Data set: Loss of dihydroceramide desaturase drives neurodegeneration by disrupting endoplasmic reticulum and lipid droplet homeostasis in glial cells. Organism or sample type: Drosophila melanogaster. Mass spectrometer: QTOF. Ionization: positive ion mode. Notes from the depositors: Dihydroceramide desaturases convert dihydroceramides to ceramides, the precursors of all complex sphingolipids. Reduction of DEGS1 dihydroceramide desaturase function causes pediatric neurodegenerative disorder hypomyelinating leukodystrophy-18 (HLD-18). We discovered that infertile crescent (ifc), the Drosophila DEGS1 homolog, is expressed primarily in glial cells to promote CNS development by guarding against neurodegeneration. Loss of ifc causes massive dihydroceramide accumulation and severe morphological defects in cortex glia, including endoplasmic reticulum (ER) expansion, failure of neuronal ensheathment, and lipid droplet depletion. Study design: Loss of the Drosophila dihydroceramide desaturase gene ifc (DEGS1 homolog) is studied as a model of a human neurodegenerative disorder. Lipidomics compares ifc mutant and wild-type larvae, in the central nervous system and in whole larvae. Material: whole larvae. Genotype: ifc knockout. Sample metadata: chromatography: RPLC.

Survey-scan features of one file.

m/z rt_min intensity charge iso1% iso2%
1466.513 16.46 1.5e3 - - -
541.538 16.46 1.5e3 - - -
109.101 16.46 1.5e3 - - -
229.217 16.47 1.8e3 - - -
149.023 16.47 1.6e3 - - -
810.600 16.48 5.5e3 1 51 23
419.316 16.48 4.8e3 1 39 -
572.471 16.48 3.3e3 1 39 14
598.540 16.48 3.0e3 - - -
211.205 16.48 2.2e3 - - -
552.395 16.48 2.0e3 - - -
1462.081 16.48 1.9e3 1 82 44
457.461 16.48 1.6e3 - - -
95.085 16.48 1.5e3 - - -
804.629 16.49 6.0e3 - - -
792.575 16.49 5.9e3 1 49 -
516.426 16.49 3.5e3 - - -
577.423 16.49 3.0e3 - - -
209.191 16.49 2.5e3 - - -
303.253 16.49 2.5e3 - - -
1069.858 16.49 2.1e3 - - -
191.180 16.49 1.7e3 - - -
570.508 16.49 1.4e3 1 58 -
778.542 16.49 1.4e3 1 65 -
601.405 16.50 3.0e3 1 53 -
568.457 16.50 3.5e3 1 44 31
540.535 16.50 3.4e3 - - -
584.525 16.50 2.9e3 1 44 -
201.103 16.50 2.1e3 - - -
296.258 16.50 1.9e3 1 30 -
801.548 16.51 1.9e3 - - -
282.279 16.52 2.6e3 - - -
664.623 16.53 6.5e3 1 50 15
914.468 16.53 2.0e3 - - -
820.582 16.53 1.7e3 1 53 -
123.086 16.54 1.6e3 - - -
740.561 16.55 7.5e3 1 43 -
828.474 16.57 3.5e3 1 41 16
1476.001 16.57 3.4e3 1 99 -
805.631 16.57 2.1e3 - - -
